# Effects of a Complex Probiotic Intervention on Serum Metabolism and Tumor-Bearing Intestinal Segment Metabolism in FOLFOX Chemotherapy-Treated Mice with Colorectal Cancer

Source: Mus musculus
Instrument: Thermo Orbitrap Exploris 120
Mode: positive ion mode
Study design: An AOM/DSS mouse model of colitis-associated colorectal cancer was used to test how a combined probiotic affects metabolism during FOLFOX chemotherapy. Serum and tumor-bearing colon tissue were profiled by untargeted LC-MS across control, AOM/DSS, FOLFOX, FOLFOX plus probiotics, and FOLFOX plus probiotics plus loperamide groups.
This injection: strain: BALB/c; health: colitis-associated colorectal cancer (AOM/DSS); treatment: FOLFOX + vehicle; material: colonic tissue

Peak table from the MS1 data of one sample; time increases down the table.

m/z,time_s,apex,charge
584.133,268,8.8e5,-
235.071,268,7.7e5,1
424.038,268,4.2e5,-
518.268,268,2.6e5,-
402.056,268,9.8e5,1
314.668,268,6.1e5,2
404.175,268,5.5e5,-
291.659,268,3.3e5,2
185.990,268,2.9e5,-
283.967,268,2.8e5,-
201.964,268,2.3e5,-
276.168,268,2.2e5,2
244.165,269,8.4e5,1
652.806,269,4.7e5,-
517.742,269,3.8e5,2
543.075,269,3.6e5,-
386.222,269,2.9e5,-
433.216,270,3.0e5,-
426.246,270,2.9e5,1
278.134,270,2.5e5,-
338.076,271,8.1e5,-
498.254,271,4.4e5,2
387.089,271,3.6e5,-
488.258,271,3.3e5,-
327.009,271,3.0e5,-
301.187,271,2.7e5,-
424.064,271,2.0e6,1
305.027,271,1.8e6,1
164.008,271,1.7e6,-
235.092,271,1.0e6,1
293.098,271,9.5e5,-
220.003,271,7.5e5,-
565.603,271,7.3e5,3
446.047,271,7.2e5,-
565.084,271,6.1e5,-
304.161,271,5.1e5,-
179.982,271,4.7e5,-
343.012,271,2.5e5,-
847.902,271,2.3e5,-
445.248,271,2.3e5,-
439.235,271,2.2e5,-
605.310,272,2.4e6,2
321.001,272,2.8e5,-
1018.977,273,3.5e5,-
580.992,273,2.6e5,-
299.970,273,2.5e5,-
1019.407,273,2.3e5,-
290.100,273,2.0e6,1
478.920,273,1.1e6,3
350.066,273,8.1e5,1
1019.120,273,4.2e5,-
1019.262,273,3.0e5,-
422.978,273,2.6e5,-
635.141,274,4.7e5,-
754.179,274,3.5e5,-
669.079,274,2.4e5,-
433.562,274,2.3e5,-
681.048,275,1.5e6,3
763.907,275,1.0e6,2
601.334,275,7.1e5,1
509.607,275,6.9e5,3
647.365,275,6.5e5,3
577.351,275,3.6e5,-
457.258,275,5.2e5,2
695.383,275,4.6e5,-
455.240,275,4.2e5,-
288.148,276,4.7e5,-
415.135,276,2.8e5,-
586.070,276,2.2e5,-
929.989,277,2.0e6,-
754.911,277,1.7e6,-
754.410,277,1.0e6,1
637.645,277,8.9e5,-
273.174,277,4.9e5,-
1045.530,277,4.1e5,2
1114.462,277,3.8e5,-
638.314,277,3.2e5,-
466.111,277,2.9e5,-
385.059,277,2.9e5,-
394.087,277,2.4e5,-
286.087,277,2.6e6,-
222.029,277,2.3e6,-
524.957,277,1.8e6,-
263.052,277,1.6e6,-
347.074,277,1.4e6,-
325.092,277,1.3e6,-
930.491,277,1.1e6,-
125.000,277,9.9e5,-
86.096,277,8.0e5,-
908.220,277,7.5e5,-
366.053,277,5.4e5,-
1114.318,277,4.5e5,-
304.097,277,4.2e5,-
348.680,277,4.0e5,-
1066.777,277,2.7e5,-
455.155,277,2.4e5,-
98.985,278,6.0e5,-
427.107,278,5.7e5,-
539.289,278,5.6e5,-
1066.375,278,3.5e5,-
405.095,278,2.5e5,-
342.017,279,1.4e6,-
720.362,279,1.2e6,-
487.098,279,9.1e5,-
389.121,279,7.8e5,-
304.032,279,6.9e5,-
204.147,279,6.6e5,-
585.073,279,2.8e5,-
243.074,279,2.3e5,-
184.059,279,2.3e6,-
184.093,279,9.8e5,-
560.286,279,6.8e5,-
158.128,279,4.9e5,-
187.080,279,4.7e5,-
1066.172,279,4.7e5,-
287.090,279,2.7e5,-
499.973,279,2.6e5,-
393.235,280,9.2e5,2
582.806,280,8.8e5,2
623.686,280,6.8e5,3
400.704,280,5.0e5,-
341.988,280,4.0e5,-
521.968,280,2.8e5,-
939.919,280,2.6e5,-
326.014,281,7.8e5,-
656.079,281,7.1e5,-
184.099,281,6.3e5,-
656.222,281,4.9e5,-
574.070,281,4.6e5,-
696.356,281,4.0e5,-
184.120,281,3.6e5,-
352.064,281,3.3e5,-
590.311,281,3.3e5,3
340.028,281,1.4e6,-
655.935,281,9.7e5,-
345.078,281,8.0e5,-
551.302,281,7.7e5,-
473.248,281,3.3e5,3
764.924,281,2.9e5,-
375.224,282,1.9e6,-
435.258,282,4.4e5,-
474.754,282,4.4e5,2
363.999,282,3.9e5,-
443.965,282,3.0e5,-
387.709,282,2.6e5,-
574.321,282,2.3e5,-
323.175,282,2.2e5,-
437.261,283,2.8e6,2
425.541,283,6.2e5,-
760.803,283,2.4e5,-
478.769,283,2.9e6,2
323.698,283,2.1e6,2
708.373,283,1.2e6,-
708.707,283,6.6e5,-
372.556,283,5.7e5,3
755.083,283,4.4e5,3
442.747,283,4.2e5,2
429.738,283,3.8e5,-
869.473,283,3.7e5,-
869.723,283,3.0e5,-
760.929,283,2.7e5,-
761.052,283,2.6e5,-
203.162,283,2.3e5,-
550.333,283,2.2e5,-
380.858,283,2.2e5,-
83.060,284,1.9e6,-
384.539,284,3.3e5,3
332.687,284,3.3e5,-
655.843,284,3.2e5,-
709.043,284,3.0e5,-
316.690,285,1.0e6,2
451.240,285,1.1e6,3
627.201,285,1.0e6,-
701.388,285,6.4e5,3
260.148,285,2.4e5,-
638.729,285,2.3e5,-
300.682,286,1.5e6,2
590.825,286,3.9e5,2
673.299,286,3.0e5,2
291.156,286,2.5e5,-
154.074,286,2.4e5,-
664.786,286,2.2e5,2
724.049,287,1.2e6,3
133.097,287,1.1e6,-
692.044,287,8.8e5,3
480.777,287,5.4e5,2
358.185,287,5.0e5,-
437.225,287,3.7e5,-
203.162,287,3.1e5,-
115.086,287,2.8e5,-
662.694,287,1.7e6,3
295.078,287,3.4e5,-
179.091,287,2.1e5,-
116.070,288,2.0e6,-
197.101,288,9.7e5,-
381.722,288,2.2e5,-
317.060,288,2.2e5,-
175.131,289,6.3e5,-
213.075,289,2.9e5,-
203.138,289,2.7e5,-
175.059,289,2.3e5,-
546.806,289,1.3e6,2
364.873,289,4.8e5,3
176.116,291,2.9e6,-
205.154,291,5.8e5,-
598.337,291,2.4e5,-
70.066,291,2.3e5,-
552.618,291,2.3e5,3
663.818,291,2.2e5,2
561.285,291,1.0e6,2
157.108,291,5.1e5,-
666.333,291,2.1e5,3
158.165,292,2.6e6,1
364.203,292,2.3e6,2
84.081,292,1.2e6,-
169.094,292,5.1e5,-
704.841,292,4.6e5,2
112.087,292,3.8e5,-
191.076,292,2.7e5,-
426.558,292,2.5e5,-
116.070,293,1.7e6,1
325.160,293,1.5e6,1
785.088,293,3.7e5,-
347.142,293,2.8e5,-
286.692,293,5.0e5,2
185.115,293,4.7e5,2
261.181,293,4.4e5,-
129.102,293,3.9e5,-
315.203,293,2.8e5,-
272.171,293,2.8e5,-
550.962,293,2.5e5,3
411.222,293,2.3e5,-
289.053,293,2.2e5,-
750.738,294,6.8e5,3
353.194,294,4.6e5,2
387.031,294,2.9e5,-
500.775,294,2.4e5,-
110.071,295,6.8e5,-
434.741,295,5.5e5,2
604.299,295,4.1e5,2
666.837,295,3.0e5,2
422.234,295,2.4e5,2
514.291,295,8.4e5,2
491.762,296,8.3e5,2
547.278,296,4.8e5,2
276.169,296,3.5e5,-
280.661,297,4.8e5,-
385.716,297,4.2e5,2
427.733,297,3.4e5,2
652.835,297,3.0e5,2
216.632,297,2.3e5,-
157.080,298,8.9e5,-
260.148,298,6.9e5,-
230.635,298,4.5e5,-
144.102,298,3.9e5,-
379.708,298,2.9e5,2
427.253,298,2.8e5,2
341.218,298,2.8e5,-
233.642,298,4.1e5,2
484.754,298,3.3e5,2
769.151,298,2.9e5,-
769.334,299,3.1e5,-
845.865,299,2.7e5,2
846.165,299,2.7e5,-
846.065,299,2.7e5,-
769.241,299,2.7e5,-
546.300,299,2.6e5,-
705.307,299,2.5e5,-
845.966,299,2.5e5,-
768.969,299,2.4e5,-
271.686,300,4.3e5,2
387.216,300,3.4e5,-
769.060,300,2.9e5,-
939.850,300,2.5e5,-
845.766,300,2.2e5,2
422.748,301,5.2e5,2
175.139,302,2.4e6,1
298.187,302,9.7e5,1
302.164,302,2.4e5,-
258.174,302,2.3e5,-
116.070,302,1.7e6,-
193.131,302,3.4e5,-
744.085,302,2.9e5,3
208.155,302,2.8e5,-
375.704,302,2.8e5,2
179.128,303,4.7e5,2
323.205,303,3.7e5,-
734.742,303,3.1e5,3
628.844,303,2.8e5,2
615.350,303,2.1e5,2
705.392,304,4.6e5,3
186.123,304,2.8e5,-
106.086,304,2.7e5,-
243.157,304,5.3e5,2
151.061,304,3.4e5,-
199.131,305,2.7e5,-
259.176,306,4.7e5,2
287.177,306,4.0e5,-
294.682,306,2.5e5,2
235.092,306,5.0e5,-
262.907,306,3.4e5,-
185.128,306,3.1e5,2
188.176,307,2.3e6,-
251.166,308,6.9e5,2
152.070,308,4.7e5,-
278.880,308,2.9e5,-
308.188,308,5.2e5,2
279.677,308,4.2e5,2
257.671,308,2.1e5,-
151.625,309,1.9e6,2
104.070,309,5.6e5,-
74.060,309,4.9e5,-
271.674,309,4.1e5,2
189.178,309,2.3e5,-
252.168,309,2.1e5,-
228.196,310,4.0e5,-
126.055,310,3.1e5,-
288.253,310,2.3e5,-
116.070,310,1.4e6,-
616.177,310,3.2e5,1
226.180,310,3.0e5,-
300.891,310,2.3e5,-
123.055,311,2.2e5,-
111.091,312,3.6e5,-
125.107,312,2.9e5,-
97.076,313,1.4e6,1
122.081,313,1.0e6,-
142.948,313,6.6e5,-
146.081,313,2.2e5,-
146.980,313,6.5e5,-
158.922,314,4.0e5,-
164.930,314,3.0e5,-
144.982,315,1.3e6,-
220.925,315,3.7e5,-
137.107,315,2.7e5,1
165.138,315,2.4e5,-
177.138,315,2.3e5,-
236.899,315,2.3e5,-
120.081,316,4.2e5,1
72.081,318,9.0e5,-
89.107,318,5.1e5,-
180.904,318,3.2e5,-
146.165,319,5.3e5,1
130.159,326,9.6e5,1
123.941,336,7.1e5,-
74.096,339,1.9e6,-
123.941,353,1.1e6,-
139.915,353,8.4e5,-
